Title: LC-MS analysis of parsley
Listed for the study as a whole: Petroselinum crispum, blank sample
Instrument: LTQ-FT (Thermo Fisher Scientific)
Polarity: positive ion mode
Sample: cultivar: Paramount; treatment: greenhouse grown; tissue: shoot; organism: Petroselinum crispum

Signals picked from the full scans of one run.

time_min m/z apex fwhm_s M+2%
11.95 1124.1152 8.6e4 34 -
11.95 813.2962 4.6e4 16 -
11.95 450.5059 4.4e4 33 -
11.95 736.5983 4.2e4 14 -
11.95 502.2592 3.6e4 18 -
11.95 518.0900 3.4e4 60 -
11.99 480.4108 9.5e4 13 -
11.99 520.7160 6.7e4 36 -
11.99 517.4690 3.9e4 33 -
11.99 960.9596 2.9e4 27 -
12.01 526.1816 1.3e5 10 -
12.01 649.9851 1.3e5 13 -
12.01 613.8746 1.0e5 20 -
12.01 736.6457 9.7e4 28 -
12.01 1120.6116 9.6e4 43 -
12.01 480.4257 9.2e4 22 -
12.01 1127.6407 8.6e4 53 -
12.01 552.4892 7.8e4 20 -
12.01 441.9951 7.0e4 15 -
12.01 1004.5084 5.4e4 20 -
12.01 409.2515 5.2e4 40 -
12.01 503.1714 5.2e4 22 -
12.01 789.2633 5.0e4 24 -
12.01 520.3397 4.5e4 38 -
12.01 381.0299 4.3e4 26 -
12.01 517.2207 3.5e4 51 -
12.01 1129.4120 3.2e4 43 -
12.05 1381.1723 9.5e4 24 -
12.05 690.6081 8.9e4 13 -
12.05 409.2576 5.6e4 29 -
12.05 920.7991 5.4e4 29 -
12.05 502.2658 5.1e4 18 -
12.05 356.4479 3.9e4 27 -
12.08 491.2074 1.2e5 8 -
12.11 504.1551 9.7e4 10 -
12.11 295.1132 9.3e4 8 -
12.11 388.1442 6.7e4 8 -
12.11 418.1546 5.6e4 8 -
12.15 328.1233 7.0e4 11 -
12.15 543.1313 4.8e4 13 -
12.15 358.1337 4.0e4 7 -
12.18 849.9760 5.3e4 32 -
12.21 183.0853 1.3e5 11 -
12.21 581.5782 7.7e4 7 -
12.21 526.1907 7.0e4 12 -
12.21 649.9969 6.9e4 13 -
12.21 147.0759 6.5e4 7 -
12.21 613.8870 5.1e4 20 -
12.21 480.4364 4.9e4 35 -
12.21 343.1229 4.9e4 9 -
12.23 325.1125 4.3e4 11 -
12.26 309.1289 6.9e4 16 -
12.26 362.1649 3.3e4 7 -
12.26 360.1491 2.6e4 14 -
12.29 520.1864 4.0e4 18 -
12.32 221.0410 1.2e5 12 12
12.32 526.1823 1.0e5 22 -
12.32 363.1490 3.2e4 14 -
12.32 1112.5991 2.7e4 7 -
12.35 242.1232 8.2e4 11 -
12.35 200.1120 6.3e4 19 -
12.35 920.7861 3.3e4 20 -
12.35 411.0892 3.3e4 15 -
12.38 413.1049 6.5e4 11 -
12.38 184.0890 5.0e4 21 -
12.38 266.1231 4.8e4 21 -
12.38 849.9661 4.1e4 25 -
12.41 200.1127 8.5e4 21 -
12.41 526.1678 6.3e4 8 -
12.41 757.2349 4.4e4 8 -
12.41 281.0630 3.5e4 21 -
12.41 755.2202 3.4e4 8 -
12.41 249.0368 2.9e4 20 -
12.41 327.1282 2.7e4 20 -
12.45 727.2256 1.2e5 10 -
12.45 581.5447 7.1e4 10 -
12.45 725.2100 6.9e4 16 -
12.45 649.9609 5.9e4 10 -
12.45 309.1287 2.7e4 8 -
12.48 581.5533 9.4e4 16 -
12.48 480.4157 6.5e4 16 -
12.48 242.1233 6.5e4 16 -
12.48 706.2962 6.5e4 10 -
12.48 249.0370 4.2e4 16 -
12.48 363.1493 3.6e4 6 -
12.51 866.3336 1.1e5 12 -
12.51 649.9709 8.9e4 24 -
12.51 219.0265 4.9e4 16 -
12.51 704.2811 4.8e4 14 -
12.51 204.0865 4.4e4 22 -
12.51 441.9876 4.0e4 18 -
12.51 545.1471 3.8e4 10 -
12.51 789.2505 3.3e4 23 -
12.51 359.1404 3.2e4 10 -
12.51 386.1651 2.9e4 10 -
12.51 198.0972 2.8e4 10 -
12.55 669.2441 8.3e4 14 -
12.55 864.3175 6.6e4 18 -
12.55 705.1843 4.0e4 10 -
12.55 613.8966 2.9e4 29 -
